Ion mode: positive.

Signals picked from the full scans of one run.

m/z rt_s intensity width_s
646.624 1034 4.4e1 9
606.591 1034 6.0e1 10
620.606 1035 5.5e1 8
182.191 1035 3.9e1 3
582.594 1035 4.3e1 11
634.620 1036 5.2e1 3
678.680 1037 3.6e1 5
622.628 1037 5.5e1 8
606.601 1037 5.1e1 4
660.635 1037 3.9e1 5
564.552 1038 5.2e1 9
632.613 1038 4.7e1 6
582.586 1038 4.3e1 5
644.604 1038 3.7e1 9
182.195 1038 3.6e1 11
604.580 1040 4.9e1 8
603.549 1040 4.1e1 4
568.573 1040 4.4e1 10
606.603 1042 4.8e1 4
618.601 1042 4.0e1 5
590.558 1042 3.8e1 4
622.618 1042 5.1e1 8
636.639 1043 5.0e1 4
580.581 1044 4.9e1 7
146.984 1044 4.5e1 28
566.563 1045 5.8e1 5
630.592 1045 3.6e1 8
552.550 1046 4.1e1 9
576.549 1046 3.9e1 14
608.614 1046 5.4e1 11
564.545 1047 4.3e1 8
582.599 1048 3.9e1 14
618.591 1049 4.4e1 24
607.600 1049 4.1e1 5
610.628 1050 3.8e1 3
620.616 1050 5.0e1 4
578.561 1050 4.6e1 11
646.620 1050 3.9e1 7
592.581 1051 5.6e1 5
632.597 1051 5.2e1 6
566.558 1052 5.0e1 5
634.628 1052 4.8e1 12
662.649 1052 4.1e1 6
620.625 1053 4.7e1 11
552.547 1053 4.2e1 10
576.548 1053 3.6e1 10
182.191 1054 4.1e1 9
273.171 1054 3.6e1 11
171.188 1055 1.2e2 3
590.569 1055 4.0e1 5
102.130 1055 6.8e1 7
100.114 1055 5.0e1 4
265.968 1058 6.5e1 4
362.932 1058 6.0e1 10
620.603 1058 5.7e1 9
430.917 1059 9.2e1 6
158.969 1059 8.2e1 6
566.899 1059 4.6e1 5
648.632 1059 4.4e1 4
660.622 1059 3.7e1 5
226.955 1060 1.5e2 10
607.591 1060 3.7e1 3
592.574 1060 5.7e1 13
604.583 1060 5.0e1 5
568.577 1060 4.2e1 6
636.647 1061 4.4e1 7
632.603 1061 4.2e1 3
622.624 1061 6.3e1 16
646.621 1061 4.7e1 12
550.525 1061 3.9e1 7
634.627 1062 5.2e1 5
581.576 1062 4.1e1 6
595.587 1062 3.9e1 9
606.586 1063 5.0e1 4
636.629 1063 4.1e1 4
577.541 1063 3.8e1 6
631.594 1063 3.7e1 15
580.579 1064 5.2e1 16
616.576 1064 4.2e1 11
578.564 1064 4.8e1 11
579.559 1064 3.6e1 5
552.539 1065 5.0e1 6
603.558 1065 3.7e1 8
608.611 1065 5.1e1 4
430.924 1065 4.1e1 3
621.601 1065 3.7e1 8
632.615 1066 4.7e1 5
604.568 1066 3.9e1 6
144.982 1068 4.3e2 16
146.983 1068 2.2e2 15
103.958 1068 1.4e2 15
105.957 1068 6.8e1 7
453.790 1069 5.9e2 2
494.815 1069 4.5e2 2
491.821 1069 1.8e2 2
486.827 1069 1.4e2 3
139.989 1069 3.5e2 4
149.956 1069 3.4e2 2
151.955 1069 1.9e2 3
303.885 1069 1.8e2 4
102.509 1069 9.3e1 2
300.894 1069 9.2e1 4
309.883 1069 7.8e1 2
112.017 1070 4.9e2 3
137.971 1070 5.8e1 3
243.890 1070 1.3e2 6
165.988 1070 7.4e1 5
358.817 1070 6.9e1 3
239.892 1071 5.3e1 3
114.973 1071 4.2e1 4
156.973 1071 5.5e1 3
213.895 1072 9.0e1 5
254.921 1072 7.3e1 5
241.885 1073 4.4e2 6
282.914 1073 1.0e2 4
253.914 1073 4.7e1 4
425.770 1073 4.6e1 4
131.934 1073 1.0e2 3
239.895 1073 6.1e1 3
174.956 1073 4.9e1 2
172.959 1074 9.1e1 3
358.822 1074 4.6e1 4
133.932 1074 4.1e1 2
293.861 1074 4.0e1 4
158.962 1075 4.4e2 22
199.989 1075 4.7e1 5
420.791 1075 3.9e1 2
128.954 1075 1.8e2 16
275.885 1075 5.5e1 4
169.982 1076 6.4e1 9
408.792 1076 5.5e1 3
304.892 1076 5.5e1 5
130.968 1077 2.4e2 19
111.982 1077 1.1e2 10
303.888 1077 9.8e1 8
169.978 1077 4.0e1 5
147.970 1077 7.1e1 12
275.893 1077 5.7e1 11
182.986 1078 2.1e2 16
110.019 1079 2.1e2 17
258.889 1079 1.8e2 24
453.787 1079 8.1e1 11
139.969 1079 7.7e1 22
114.970 1079 6.7e1 21
408.794 1079 8.2e1 11
112.959 1080 5.0e1 7
154.992 1081 1.8e2 14
287.895 1081 1.3e2 17
142.965 1081 7.4e1 19
169.982 1082 3.7e1 7
159.971 1082 7.9e1 22
141.957 1083 6.3e2 46
246.867 1083 1.6e2 8
263.869 1084 3.7e1 9
112.959 1084 4.8e1 9
363.798 1085 7.4e1 12
318.797 1085 4.3e1 5
113.962 1086 6.0e2 26
259.893 1086 5.4e1 19
128.954 1088 9.2e1 14
186.964 1091 7.1e1 4
143.963 1091 4.1e1 23
363.792 1092 6.1e1 5
182.988 1096 7.0e1 5
142.965 1096 5.5e1 21
258.892 1098 8.3e1 14
186.959 1098 5.2e1 18
182.986 1102 4.6e1 7
159.970 1102 3.8e1 12
139.967 1102 4.7e1 17
143.962 1111 4.5e1 19
128.952 1121 4.7e1 8
118.945 1124 5.0e1 30
145.936 1124 4.7e1 5
128.954 1127 4.6e1 29
145.935 1134 3.9e1 5
143.962 1137 3.8e1 5
117.938 1137 3.7e1 21
145.935 1153 3.9e1 7
145.930 1164 3.9e1 6
